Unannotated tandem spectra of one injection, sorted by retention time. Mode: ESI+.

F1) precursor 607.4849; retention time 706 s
[197.032,6%]
[201.028,4%]
[215.048,100%]
[216.052,5%]
[271.109,71%]
[272.113,14%]
[289.120,11%]
[291.096,6%]
[310.305,5%]
[312.133,4%]
[355.189,6%]
[395.383,4%]
[415.267,7%]
[497.496,5%]
[513.529,5%]
[604.901,7%]
[605.307,4%]
[605.361,5%]

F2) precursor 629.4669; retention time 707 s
[193.142,5%]
[223.061,5%]
[225.048,6%]
[229.013,6%]
[229.080,6%]
[293.094,5%]
[349.145,7%]
[350.165,8%]
[350.303,5%]
[350.375,8%]
[433.252,12%]
[489.314,44%]
[490.317,14%]
[513.250,7%]
[570.246,8%]
[585.502,7%]
[626.569,5%]
[629.464,100%]

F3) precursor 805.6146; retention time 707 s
[283.264,3%]
[307.257,3%]
[453.236,4%]
[557.279,6%]
[558.279,5%]
[584.296,4%]
[661.341,4%]
[683.422,38%]
[684.423,16%]
[685.427,6%]
[709.444,7%]
[709.570,3%]
[710.432,4%]
[743.642,3%]
[787.492,19%]
[788.490,16%]
[789.496,13%]
[805.617,100%]

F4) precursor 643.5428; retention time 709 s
[201.035,13%]
[223.059,4%]
[230.195,3%]
[238.072,5%]
[244.215,4%]
[279.928,3%]
[349.175,5%]
[365.315,3%]
[409.141,5%]
[474.217,6%]
[477.268,4%]
[560.301,4%]
[563.509,5%]
[613.365,3%]
[622.617,5%]
[640.571,3%]
[641.554,4%]
[643.545,100%]

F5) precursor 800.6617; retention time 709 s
[219.179,12%]
[252.197,12%]
[264.234,12%]
[281.250,21%]
[283.264,100%]
[307.263,77%]
[308.264,17%]
[310.288,13%]
[431.136,15%]
[557.280,22%]
[579.356,13%]
[661.335,13%]
[683.421,57%]
[709.435,29%]
[710.444,14%]
[787.476,58%]
[788.498,28%]
[798.677,16%]

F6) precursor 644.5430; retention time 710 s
[201.030,40%]
[202.031,10%]
[300.261,11%]
[312.280,12%]
[357.247,16%]
[363.343,11%]
[427.431,14%]
[436.338,13%]
[488.428,9%]
[529.353,11%]
[584.505,13%]
[585.567,11%]
[597.640,11%]
[628.237,15%]
[641.569,9%]
[642.522,12%]
[642.609,16%]
[644.549,100%]

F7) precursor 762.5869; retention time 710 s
[184.072,10%]
[190.165,6%]
[245.111,8%]
[246.107,6%]
[287.172,6%]
[399.768,9%]
[401.166,5%]
[418.264,5%]
[538.341,13%]
[576.387,7%]
[650.290,7%]
[650.463,10%]
[651.471,12%]
[660.527,6%]
[706.632,5%]
[760.535,5%]
[760.590,5%]
[762.587,100%]

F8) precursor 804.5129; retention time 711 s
[269.253,5%]
[453.219,6%]
[557.285,30%]
[558.285,9%]
[583.297,7%]
[584.303,12%]
[635.328,5%]
[661.347,11%]
[683.421,100%]
[683.483,7%]
[684.423,67%]
[685.430,11%]
[709.439,10%]
[710.450,7%]
[710.484,5%]
[787.488,72%]
[788.495,40%]
[789.492,7%]

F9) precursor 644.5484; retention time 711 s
[195.094,33%]
[201.032,100%]
[249.166,39%]
[276.189,31%]
[279.081,22%]
[296.201,25%]
[341.161,33%]
[357.278,36%]
[379.306,21%]
[440.235,23%]
[466.389,33%]
[470.436,31%]
[503.350,27%]
[623.080,26%]
[640.910,31%]
[641.552,27%]
[642.436,32%]
[642.550,25%]

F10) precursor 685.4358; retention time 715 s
[225.038,9%]
[239.087,6%]
[240.097,6%]
[281.053,5%]
[285.021,6%]
[297.121,6%]
[323.136,13%]
[355.071,14%]
[356.070,6%]
[359.026,21%]
[439.278,6%]
[440.200,7%]
[445.134,5%]
[505.338,10%]
[621.414,5%]
[629.571,5%]
[665.455,10%]
[685.434,100%]

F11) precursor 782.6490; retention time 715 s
[195.001,8%]
[219.164,7%]
[289.245,5%]
[307.263,98%]
[307.317,4%]
[308.267,22%]
[309.278,100%]
[310.282,37%]
[357.329,5%]
[369.331,5%]
[470.974,5%]
[472.277,5%]
[568.320,5%]
[575.513,5%]
[583.279,5%]
[721.479,4%]
[740.448,5%]
[779.663,6%]

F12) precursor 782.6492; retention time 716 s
[184.079,5%]
[195.003,4%]
[261.111,4%]
[302.161,4%]
[307.264,82%]
[308.267,22%]
[309.278,100%]
[309.356,5%]
[310.283,11%]
[311.302,8%]
[382.171,4%]
[383.287,5%]
[546.301,4%]
[563.387,4%]
[576.506,4%]
[597.483,4%]
[615.371,4%]
[722.473,4%]

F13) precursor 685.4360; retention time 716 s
[285.028,6%]
[323.146,6%]
[327.198,7%]
[353.149,7%]
[355.073,10%]
[359.029,19%]
[361.029,6%]
[364.357,5%]
[380.296,6%]
[400.988,6%]
[415.026,7%]
[429.100,6%]
[505.346,23%]
[506.342,6%]
[683.407,9%]
[683.563,7%]
[683.597,6%]
[685.436,100%]

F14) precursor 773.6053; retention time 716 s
[195.005,13%]
[197.157,16%]
[205.140,11%]
[234.090,11%]
[267.024,13%]
[295.269,16%]
[299.053,16%]
[309.277,12%]
[359.023,18%]
[393.210,16%]
[421.266,11%]
[501.254,11%]
[525.356,11%]
[628.471,14%]
[688.555,11%]
[741.475,12%]
[771.508,12%]
[773.599,100%]

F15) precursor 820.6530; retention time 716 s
[247.209,10%]
[250.003,9%]
[365.151,11%]
[625.443,8%]
[662.525,7%]
[670.455,12%]
[680.496,9%]
[691.398,12%]
[697.441,19%]
[698.445,10%]
[699.099,8%]
[706.523,9%]
[723.479,8%]
[801.484,10%]
[817.537,8%]
[818.201,7%]
[818.644,26%]
[820.661,100%]

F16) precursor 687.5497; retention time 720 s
[255.227,10%]
[263.241,9%]
[269.221,7%]
[323.135,12%]
[342.221,9%]
[356.065,9%]
[356.093,10%]
[359.030,22%]
[377.308,9%]
[409.268,10%]
[429.082,11%]
[505.340,24%]
[506.354,10%]
[586.400,8%]
[684.412,8%]
[685.444,99%]
[685.530,15%]
[687.554,100%]

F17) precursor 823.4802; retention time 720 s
[182.189,5%]
[191.182,9%]
[193.107,7%]
[219.173,7%]
[307.084,7%]
[307.253,5%]
[309.277,15%]
[335.111,5%]
[359.077,6%]
[391.163,11%]
[472.149,6%]
[585.034,6%]
[708.527,8%]
[819.667,11%]
[820.663,12%]
[821.450,5%]
[821.650,10%]
[823.480,100%]

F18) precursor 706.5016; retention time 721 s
[226.057,30%]
[233.227,33%]
[344.280,35%]
[355.073,39%]
[373.108,35%]
[393.304,32%]
[411.324,100%]
[437.225,31%]
[438.280,33%]
[505.346,31%]
[563.384,31%]
[574.388,33%]
[597.354,35%]
[611.515,51%]
[622.420,43%]
[632.428,33%]
[703.511,31%]
[704.487,30%]

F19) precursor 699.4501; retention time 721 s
[211.131,4%]
[237.185,4%]
[246.108,5%]
[253.216,4%]
[296.210,5%]
[300.054,4%]
[313.202,5%]
[327.209,4%]
[355.070,10%]
[395.309,4%]
[415.022,4%]
[539.320,4%]
[551.990,5%]
[608.384,4%]
[609.411,7%]
[696.450,8%]
[697.436,13%]
[699.449,100%]

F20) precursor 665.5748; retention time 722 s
[177.128,24%]
[219.175,100%]
[220.179,23%]
[245.093,22%]
[333.289,18%]
[351.302,41%]
[352.300,19%]
[369.310,20%]
[370.312,14%]
[387.327,11%]
[453.220,12%]
[483.263,37%]
[484.258,35%]
[495.275,14%]
[499.315,11%]
[662.545,10%]
[663.528,12%]
[665.579,19%]

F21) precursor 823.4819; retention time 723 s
[187.082,4%]
[233.995,3%]
[239.098,3%]
[295.131,3%]
[489.275,4%]
[573.305,3%]
[573.450,3%]
[574.902,7%]
[620.414,3%]
[698.442,5%]
[699.453,4%]
[760.490,3%]
[769.629,4%]
[819.107,3%]
[819.645,9%]
[819.893,3%]
[821.715,3%]
[823.480,100%]

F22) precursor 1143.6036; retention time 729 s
[173.021,4%]
[226.948,7%]
[366.931,5%]
[409.288,7%]
[427.317,5%]
[445.082,4%]
[581.307,11%]
[595.285,30%]
[599.323,4%]
[771.356,26%]
[772.341,8%]
[773.367,5%]
[967.535,100%]
[968.545,28%]
[969.542,16%]
[972.689,4%]
[1139.731,5%]
[1143.603,13%]

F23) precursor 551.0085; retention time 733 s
[204.796,61%]
[219.153,73%]
[325.790,92%]
[365.978,75%]
[367.948,96%]
[368.438,91%]
[376.005,64%]
[419.999,74%]
[422.672,83%]
[463.232,100%]
[480.978,81%]
[481.255,62%]
[485.193,62%]
[497.473,63%]
[530.066,65%]
[545.898,58%]
[546.538,58%]
[549.493,63%]

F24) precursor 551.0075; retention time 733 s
[169.944,58%]
[289.014,62%]
[290.897,64%]
[319.854,65%]
[351.761,65%]
[386.469,64%]
[388.216,62%]
[396.472,72%]
[413.488,67%]
[414.978,60%]
[418.230,63%]
[441.091,70%]
[453.966,64%]
[472.989,72%]
[481.503,100%]
[533.320,64%]
[538.492,69%]
[545.950,99%]

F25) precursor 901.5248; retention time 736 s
[182.055,14%]
[291.971,13%]
[318.882,21%]
[325.271,100%]
[326.287,26%]
[480.458,17%]
[606.061,17%]
[653.701,17%]
[674.381,18%]
[681.835,14%]
[693.134,20%]
[701.106,14%]
[707.165,18%]
[708.763,14%]
[722.918,14%]
[757.583,14%]
[760.417,20%]
[890.868,13%]

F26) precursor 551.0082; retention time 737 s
[246.038,70%]
[303.967,56%]
[311.945,85%]
[345.367,71%]
[361.839,72%]
[410.827,59%]
[414.850,64%]
[429.902,61%]
[431.495,66%]
[436.237,62%]
[439.749,67%]
[440.268,56%]
[442.491,64%]
[451.195,57%]
[453.961,100%]
[457.769,77%]
[457.915,58%]
[509.309,56%]

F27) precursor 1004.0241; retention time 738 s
[202.899,18%]
[249.128,14%]
[308.936,15%]
[333.988,13%]
[353.249,13%]
[377.120,12%]
[619.061,11%]
[724.371,12%]
[726.892,12%]
[782.447,12%]
[885.990,12%]
[922.997,12%]
[943.995,100%]
[945.001,19%]
[945.997,14%]
[951.432,14%]
[970.821,13%]
[994.020,14%]

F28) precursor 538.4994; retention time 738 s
[287.849,67%]
[320.863,63%]
[327.057,59%]
[341.128,62%]
[355.084,58%]
[356.761,78%]
[379.284,83%]
[381.063,63%]
[382.859,63%]
[391.225,71%]
[392.100,76%]
[392.796,59%]
[429.764,61%]
[475.118,63%]
[477.021,61%]
[484.023,100%]
[489.473,65%]
[503.830,65%]

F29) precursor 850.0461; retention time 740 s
[214.915,6%]
[273.950,5%]
[296.966,6%]
[446.994,5%]
[504.802,6%]
[513.746,7%]
[570.565,6%]
[605.236,7%]
[641.161,5%]
[645.642,5%]
[670.252,9%]
[676.001,7%]
[689.549,11%]
[740.987,7%]
[748.249,6%]
[770.858,6%]
[807.998,100%]
[809.007,20%]

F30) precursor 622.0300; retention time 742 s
[174.989,6%]
[198.040,8%]
[254.925,13%]
[320.832,7%]
[376.785,7%]
[404.810,7%]
[447.397,9%]
[449.778,7%]
[454.191,7%]
[454.286,8%]
[462.725,9%]
[467.705,6%]
[472.983,6%]
[476.785,6%]
[485.749,6%]
[498.762,6%]
[620.085,7%]
[622.025,100%]

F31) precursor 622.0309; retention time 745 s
[215.921,7%]
[246.923,7%]
[332.798,8%]
[378.922,9%]
[382.017,8%]
[393.973,10%]
[396.706,12%]
[417.935,7%]
[428.317,10%]
[438.049,11%]
[451.318,9%]
[460.743,8%]
[478.221,7%]
[486.687,9%]
[518.212,9%]
[541.013,7%]
[543.461,9%]
[622.026,100%]

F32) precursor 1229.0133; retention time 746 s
[209.075,14%]
[278.955,18%]
[294.924,22%]
[324.915,20%]
[631.203,16%]
[634.363,15%]
[645.185,16%]
[779.794,13%]
[820.698,12%]
[850.877,16%]
[922.016,28%]
[926.841,13%]
[945.992,14%]
[947.100,23%]
[979.821,13%]
[1096.986,20%]
[1173.145,14%]
[1228.998,100%]

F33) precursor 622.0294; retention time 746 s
[222.866,6%]
[361.301,5%]
[382.807,6%]
[386.770,6%]
[398.769,5%]
[416.293,6%]
[419.229,6%]
[420.847,5%]
[431.927,5%]
[442.026,6%]
[445.756,6%]
[458.348,9%]
[467.771,7%]
[477.986,9%]
[492.813,5%]
[506.181,5%]
[540.005,15%]
[622.030,100%]

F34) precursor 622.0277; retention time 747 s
[276.945,9%]
[291.988,9%]
[302.807,12%]
[322.948,11%]
[354.931,8%]
[365.967,7%]
[419.259,10%]
[433.917,9%]
[442.330,10%]
[464.217,9%]
[470.005,12%]
[474.273,10%]
[477.993,7%]
[505.939,10%]
[511.320,9%]
[545.669,7%]
[574.210,8%]
[622.028,100%]

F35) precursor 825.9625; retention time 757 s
[448.932,14%]
[473.904,13%]
[476.065,18%]
[490.509,16%]
[514.741,15%]
[527.998,13%]
[536.930,14%]
[543.586,17%]
[561.975,16%]
[570.897,12%]
[600.696,19%]
[622.753,14%]
[627.240,21%]
[630.843,14%]
[653.830,14%]
[822.006,25%]
[823.022,13%]
[825.964,100%]

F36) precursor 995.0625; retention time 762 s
[353.949,9%]
[694.681,8%]
[757.557,9%]
[765.861,11%]
[772.111,6%]
[783.918,6%]
[787.994,8%]
[790.987,7%]
[798.833,6%]
[799.028,12%]
[800.803,9%]
[813.511,8%]
[829.048,6%]
[922.012,100%]
[923.012,36%]
[924.014,6%]
[937.443,9%]
[942.975,6%]

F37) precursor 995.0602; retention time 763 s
[221.113,11%]
[474.940,14%]
[600.929,11%]
[668.893,10%]
[707.622,8%]
[726.663,9%]
[730.849,8%]
[739.688,9%]
[746.625,9%]
[756.961,7%]
[779.843,7%]
[783.816,7%]
[809.754,9%]
[910.677,9%]
[921.929,11%]
[922.009,100%]
[923.023,22%]
[944.740,11%]

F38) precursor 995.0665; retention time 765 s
[386.475,12%]
[416.893,8%]
[568.661,7%]
[585.013,7%]
[626.656,12%]
[639.982,14%]
[640.145,6%]
[673.169,10%]
[682.049,7%]
[754.065,7%]
[825.692,8%]
[881.850,10%]
[884.067,10%]
[888.867,8%]
[889.317,7%]
[922.010,100%]
[923.011,22%]
[924.033,9%]

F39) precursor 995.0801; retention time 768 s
[311.158,14%]
[559.980,12%]
[619.785,7%]
[620.775,10%]
[683.926,12%]
[701.151,12%]
[710.802,12%]
[716.805,9%]
[822.944,9%]
[830.710,6%]
[869.674,7%]
[873.680,14%]
[879.010,11%]
[889.029,8%]
[922.012,100%]
[922.111,8%]
[923.019,44%]
[923.495,8%]

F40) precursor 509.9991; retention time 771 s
[229.012,19%]
[250.005,20%]
[324.971,21%]
[330.968,28%]
[344.954,21%]
[352.940,20%]
[373.943,20%]
[386.478,40%]
[386.985,21%]
[390.869,24%]
[395.488,100%]
[402.801,20%]
[424.475,29%]
[424.970,20%]
[433.483,39%]
[442.493,24%]
[451.495,22%]
[451.988,24%]

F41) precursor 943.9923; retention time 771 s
[331.938,5%]
[352.924,8%]
[365.926,10%]
[386.474,6%]
[426.969,6%]
[568.732,5%]
[576.285,5%]
[580.343,5%]
[618.738,6%]
[620.720,5%]
[641.197,5%]
[664.710,6%]
[701.665,6%]
[724.850,5%]
[746.660,5%]
[788.156,6%]
[922.000,6%]
[943.993,100%]

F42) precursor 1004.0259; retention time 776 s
[329.969,10%]
[343.917,12%]
[492.883,8%]
[503.608,12%]
[583.761,8%]
[612.745,9%]
[644.036,12%]
[691.997,8%]
[722.813,6%]
[759.850,10%]
[803.952,10%]
[817.723,7%]
[829.765,7%]
[921.764,7%]
[923.008,9%]
[943.983,100%]
[944.977,23%]
[945.045,18%]

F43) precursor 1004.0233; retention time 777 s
[443.090,13%]
[499.181,6%]
[568.820,6%]
[589.902,11%]
[595.190,6%]
[608.782,7%]
[610.073,6%]
[618.753,9%]
[621.770,7%]
[639.920,6%]
[648.719,10%]
[665.185,9%]
[678.823,11%]
[803.652,9%]
[820.701,6%]
[943.989,100%]
[944.992,28%]
[946.000,6%]

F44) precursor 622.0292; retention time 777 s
[255.109,6%]
[292.034,6%]
[321.910,6%]
[374.952,7%]
[376.895,6%]
[406.071,7%]
[413.985,7%]
[423.803,6%]
[438.758,9%]
[458.008,6%]
[477.988,11%]
[478.034,10%]
[485.151,7%]
[498.022,6%]
[540.014,14%]
[558.015,6%]
[587.646,6%]
[622.036,100%]

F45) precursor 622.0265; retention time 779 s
[236.904,7%]
[288.924,12%]
[308.824,9%]
[310.812,9%]
[315.882,12%]
[378.008,20%]
[397.765,9%]
[418.878,11%]
[420.124,11%]
[466.651,9%]
[477.983,14%]
[489.913,10%]
[515.809,9%]
[523.825,9%]
[540.008,21%]
[541.002,7%]
[605.836,9%]
[622.031,100%]

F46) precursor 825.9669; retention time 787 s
[410.875,15%]
[423.008,14%]
[514.877,12%]
[531.188,17%]
[540.673,18%]
[551.763,11%]
[569.021,9%]
[573.748,11%]
[580.923,8%]
[595.045,16%]
[622.872,10%]
[623.960,15%]
[652.814,8%]
[656.026,10%]
[689.996,13%]
[809.908,11%]
[822.001,9%]
[825.966,100%]

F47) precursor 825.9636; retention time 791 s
[354.999,23%]
[448.896,15%]
[464.034,11%]
[496.954,15%]
[535.853,12%]
[544.988,9%]
[580.831,10%]
[582.977,12%]
[646.891,18%]
[655.992,16%]
[670.736,10%]
[689.126,9%]
[693.032,10%]
[747.000,15%]
[770.796,12%]
[789.856,14%]
[823.048,15%]
[825.971,100%]

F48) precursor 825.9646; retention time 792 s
[247.135,9%]
[299.073,18%]
[305.934,8%]
[370.773,12%]
[500.973,8%]
[533.026,14%]
[541.903,9%]
[574.854,5%]
[578.850,12%]
[585.248,8%]
[606.715,9%]
[616.904,15%]
[630.348,8%]
[639.838,8%]
[659.676,9%]
[661.749,7%]
[662.538,6%]
[825.962,100%]

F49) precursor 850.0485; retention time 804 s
[277.914,9%]
[303.230,7%]
[380.131,7%]
[467.034,8%]
[518.920,8%]
[570.805,10%]
[573.797,6%]
[582.759,6%]
[598.991,6%]
[607.777,7%]
[612.825,6%]
[627.801,8%]
[639.090,7%]
[640.195,11%]
[656.728,6%]
[690.651,6%]
[808.001,100%]
[809.020,12%]

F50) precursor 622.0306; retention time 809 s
[268.946,9%]
[274.975,8%]
[292.975,10%]
[333.949,6%]
[345.204,5%]
[373.974,4%]
[377.239,4%]
[400.929,6%]
[413.981,4%]
[415.970,16%]
[446.999,5%]
[465.307,6%]
[475.981,6%]
[477.984,7%]
[496.007,4%]
[540.026,10%]
[541.006,8%]
[622.028,100%]

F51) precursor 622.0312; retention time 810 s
[273.922,8%]
[287.950,8%]
[292.870,9%]
[294.980,7%]
[329.962,6%]
[376.772,6%]
[386.853,11%]
[388.476,7%]
[393.921,6%]
[413.987,7%]
[463.812,6%]
[464.770,8%]
[475.993,8%]
[476.997,7%]
[477.989,20%]
[540.012,17%]
[581.200,6%]
[622.028,100%]

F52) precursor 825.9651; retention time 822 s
[266.856,16%]
[338.900,20%]
[345.969,17%]
[366.846,9%]
[386.944,9%]
[446.959,13%]
[531.928,20%]
[553.242,12%]
[568.795,10%]
[590.519,17%]
[590.595,11%]
[600.402,12%]
[623.986,15%]
[663.000,12%]
[669.991,11%]
[673.808,13%]
[752.696,12%]
[825.966,100%]

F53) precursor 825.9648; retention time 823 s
[471.506,28%]
[482.040,11%]
[514.968,8%]
[517.991,15%]
[544.769,13%]
[552.892,12%]
[602.956,19%]
[605.778,11%]
[630.927,11%]
[635.540,14%]
[656.845,10%]
[657.756,11%]
[685.046,9%]
[693.982,12%]
[766.436,9%]
[822.031,13%]
[823.007,14%]
[825.969,100%]

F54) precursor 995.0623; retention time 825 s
[424.954,8%]
[576.822,9%]
[592.707,11%]
[625.861,7%]
[659.923,12%]
[692.736,5%]
[752.197,10%]
[768.747,5%]
[810.500,5%]
[837.070,6%]
[864.990,4%]
[922.012,100%]
[923.010,14%]
[992.327,12%]

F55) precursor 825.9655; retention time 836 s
[309.122,19%]
[422.904,14%]
[536.915,10%]
[544.643,14%]
[562.811,10%]
[573.295,13%]
[609.944,9%]
[613.793,18%]
[620.458,16%]
[637.982,10%]
[648.834,11%]
[652.739,9%]
[657.906,16%]
[685.009,10%]
[692.068,24%]
[696.737,10%]
[727.833,10%]
[825.963,100%]

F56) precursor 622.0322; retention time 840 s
[259.917,12%]
[365.309,14%]
[393.967,17%]
[408.842,11%]
[413.061,9%]
[417.845,14%]
[432.885,12%]
[442.971,10%]
[443.176,11%]
[451.734,28%]
[455.985,12%]
[475.939,8%]
[475.981,9%]
[480.832,8%]
[535.915,8%]
[541.008,10%]
[558.018,22%]
[622.032,100%]

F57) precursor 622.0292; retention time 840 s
[216.054,7%]
[310.892,7%]
[331.952,6%]
[337.106,9%]
[340.965,5%]
[356.928,5%]
[372.793,6%]
[372.988,6%]
[430.945,8%]
[462.800,5%]
[471.375,6%]
[476.007,16%]
[477.980,6%]
[490.859,7%]
[540.008,18%]
[558.013,6%]
[559.286,9%]
[622.032,100%]

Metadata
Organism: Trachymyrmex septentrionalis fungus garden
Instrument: maXis
This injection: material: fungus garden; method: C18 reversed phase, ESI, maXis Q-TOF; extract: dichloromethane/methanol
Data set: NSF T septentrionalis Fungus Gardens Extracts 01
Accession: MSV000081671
